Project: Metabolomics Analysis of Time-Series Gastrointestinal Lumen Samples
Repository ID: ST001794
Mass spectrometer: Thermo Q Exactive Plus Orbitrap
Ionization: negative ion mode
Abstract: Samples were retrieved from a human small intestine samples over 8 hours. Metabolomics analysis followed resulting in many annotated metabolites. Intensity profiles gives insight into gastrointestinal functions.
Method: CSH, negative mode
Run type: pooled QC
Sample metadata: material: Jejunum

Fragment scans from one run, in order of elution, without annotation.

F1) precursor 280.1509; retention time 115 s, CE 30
[70.0569, 1000]

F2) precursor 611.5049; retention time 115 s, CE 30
[279.2316, 1000]

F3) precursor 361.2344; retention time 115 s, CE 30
[279.2316, 1000]
[361.2347, 145]

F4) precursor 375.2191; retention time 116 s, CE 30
[279.2317, 1000]

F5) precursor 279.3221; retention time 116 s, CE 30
[261.2213, 1000]

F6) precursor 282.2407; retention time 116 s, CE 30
[70.5583, 11]
[282.2409, 1000]

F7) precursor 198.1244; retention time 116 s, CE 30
[70.5259, 539]
[92.6386, 490]
[134.0961, 1000]
[167.6834, 478]

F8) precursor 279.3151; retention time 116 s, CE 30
[279.1614, 6]
[279.2317, 1000]
[279.3067, 6]
[279.3217, 8]

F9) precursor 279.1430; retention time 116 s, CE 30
[279.1382, 7]
[279.2315, 1000]
[279.3047, 12]

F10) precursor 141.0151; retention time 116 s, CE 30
[76.9065, 579]
[91.3501, 491]
[125.7329, 517]
[129.6303, 579]
[141.0190, 1000]

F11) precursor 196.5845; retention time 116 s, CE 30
[87.9063, 1000]
[190.9296, 974]

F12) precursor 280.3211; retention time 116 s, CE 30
[70.0569, 1000]
[70.0617, 606]

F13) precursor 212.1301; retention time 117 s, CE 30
[92.0489, 313]
[134.0261, 50]
[136.0421, 254]
[140.9998, 343]
[146.0958, 497]
[148.1115, 1000]
[156.0110, 214]

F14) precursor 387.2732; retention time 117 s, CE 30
[79.1925, 774]
[92.4077, 774]
[99.7611, 786]
[212.3811, 1000]

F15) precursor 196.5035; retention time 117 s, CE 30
[86.8183, 630]
[91.8670, 739]
[95.4196, 920]
[180.9998, 1000]

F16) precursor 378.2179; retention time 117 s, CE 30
[279.2315, 345]
[280.2351, 1000]

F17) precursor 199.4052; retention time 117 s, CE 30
[82.1703, 925]
[87.2247, 1000]
[109.8462, 819]

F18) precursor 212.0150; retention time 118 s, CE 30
[92.0489, 311]
[136.0420, 219]
[140.9997, 366]
[146.0958, 502]
[148.1114, 1000]
[156.0108, 222]

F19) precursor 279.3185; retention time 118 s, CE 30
[279.1363, 5]
[279.2316, 1000]
[279.3054, 10]

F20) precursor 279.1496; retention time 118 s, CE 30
[279.1575, 7]
[279.2315, 1000]

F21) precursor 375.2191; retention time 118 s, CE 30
[279.2317, 1000]

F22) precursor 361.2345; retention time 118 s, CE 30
[279.2317, 136]
[280.2352, 1000]

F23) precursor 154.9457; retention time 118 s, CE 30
[72.9914, 6]
[101.9145, 6]
[154.9457, 1000]

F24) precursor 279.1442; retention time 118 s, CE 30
[279.2316, 1000]
[279.3053, 6]

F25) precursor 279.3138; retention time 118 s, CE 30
[279.1382, 5]
[279.2316, 1000]
[279.3045, 11]

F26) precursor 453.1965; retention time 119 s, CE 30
[154.9457, 625]
[172.9564, 1000]
[279.2319, 191]

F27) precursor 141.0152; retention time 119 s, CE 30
[70.0815, 471]
[73.0062, 617]
[79.9070, 532]
[89.0648, 612]
[91.9667, 499]
[93.9384, 509]
[93.9451, 566]
[94.0291, 541]
[94.0683, 470]
[97.8702, 576]
[97.9154, 537]
[106.0654, 484]
[111.9045, 602]
[118.9898, 503]
[126.9608, 541]
[134.1060, 578]
[135.8603, 466]
[141.0189, 1000]

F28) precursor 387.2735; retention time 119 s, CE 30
[151.1942, 692]
[201.1563, 1000]
[222.9316, 593]
[293.8473, 597]
[329.7174, 564]
[330.1006, 626]

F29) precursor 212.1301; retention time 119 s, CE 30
[92.0489, 359]
[136.0419, 217]
[140.9998, 308]
[146.0959, 521]
[148.1115, 1000]
[156.0108, 195]

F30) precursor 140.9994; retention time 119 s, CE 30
[78.5433, 1000]
[91.5534, 822]
[92.6073, 987]
[98.4306, 891]

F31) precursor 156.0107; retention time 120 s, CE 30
[78.9717, 18]
[79.9795, 25]
[92.0489, 486]
[156.0107, 1000]

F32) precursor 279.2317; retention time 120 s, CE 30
[279.1583, 10]
[279.2316, 1000]
[279.3251, 6]

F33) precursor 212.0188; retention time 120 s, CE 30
[92.0489, 314]
[134.0262, 58]
[136.0420, 222]
[140.9999, 331]
[146.0959, 470]
[148.1115, 1000]
[156.0108, 216]

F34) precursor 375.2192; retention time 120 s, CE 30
[197.1604, 61]
[197.1813, 77]
[274.8794, 152]
[279.2316, 1000]
[292.8891, 82]
[314.8714, 149]

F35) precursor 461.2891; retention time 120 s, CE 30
[70.6230, 465]
[71.3100, 426]
[77.4049, 411]
[91.1665, 549]
[182.1915, 442]
[199.3833, 1000]
[276.4044, 449]
[313.7672, 485]
[315.6713, 442]

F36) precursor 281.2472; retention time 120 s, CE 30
[102.9505, 749]
[134.9432, 653]
[201.4045, 1000]

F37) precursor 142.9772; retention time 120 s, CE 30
[142.9771, 413]
[143.0230, 1000]
[143.0346, 305]
[143.1060, 278]

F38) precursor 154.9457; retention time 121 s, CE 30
[72.9914, 11]
[154.9457, 1000]

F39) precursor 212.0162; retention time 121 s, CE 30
[92.0489, 316]
[134.0265, 57]
[136.0420, 211]
[140.9998, 313]
[146.0959, 479]
[148.1114, 1000]
[156.0110, 227]
[212.0136, 73]

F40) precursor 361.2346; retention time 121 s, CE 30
[279.2316, 1000]
[361.2335, 188]

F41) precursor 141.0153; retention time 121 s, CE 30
[131.0714, 645]
[141.0190, 1000]

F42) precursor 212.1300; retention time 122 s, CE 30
[92.0489, 336]
[134.0267, 69]
[136.0421, 265]
[140.9998, 332]
[146.0957, 465]
[148.1115, 1000]
[156.0108, 203]

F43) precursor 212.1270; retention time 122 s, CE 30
[92.0489, 331]
[134.0259, 61]
[136.0420, 253]
[140.9998, 319]
[146.0958, 508]
[148.1115, 1000]
[156.0108, 238]

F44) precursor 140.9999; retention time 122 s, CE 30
[78.7794, 857]
[92.3257, 856]
[95.3690, 908]
[95.3800, 1000]
[96.0685, 919]

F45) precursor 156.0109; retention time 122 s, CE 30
[78.9717, 18]
[79.9796, 23]
[92.0489, 449]
[156.0108, 1000]

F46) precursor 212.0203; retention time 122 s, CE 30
[92.0489, 305]
[134.0264, 56]
[136.0420, 244]
[140.9998, 323]
[146.0958, 510]
[148.1115, 1000]
[156.0107, 204]

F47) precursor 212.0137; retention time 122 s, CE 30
[92.0489, 314]
[136.0420, 232]
[140.9998, 325]
[146.0958, 498]
[148.1115, 1000]
[156.0106, 213]
[212.0115, 81]

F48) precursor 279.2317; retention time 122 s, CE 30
[279.2316, 1000]
[279.3061, 12]

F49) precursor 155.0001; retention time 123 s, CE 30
[72.9912, 1000]
[136.9348, 794]

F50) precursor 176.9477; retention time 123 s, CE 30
[94.9788, 116]
[156.9413, 1000]
[158.9371, 96]
[176.9475, 197]

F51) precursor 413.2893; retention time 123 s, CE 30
[83.0484, 218]
[99.0586, 258]
[186.8574, 216]
[197.8063, 624]
[197.8261, 465]
[288.8806, 931]
[304.2173, 357]
[330.8915, 1000]
[352.8748, 405]
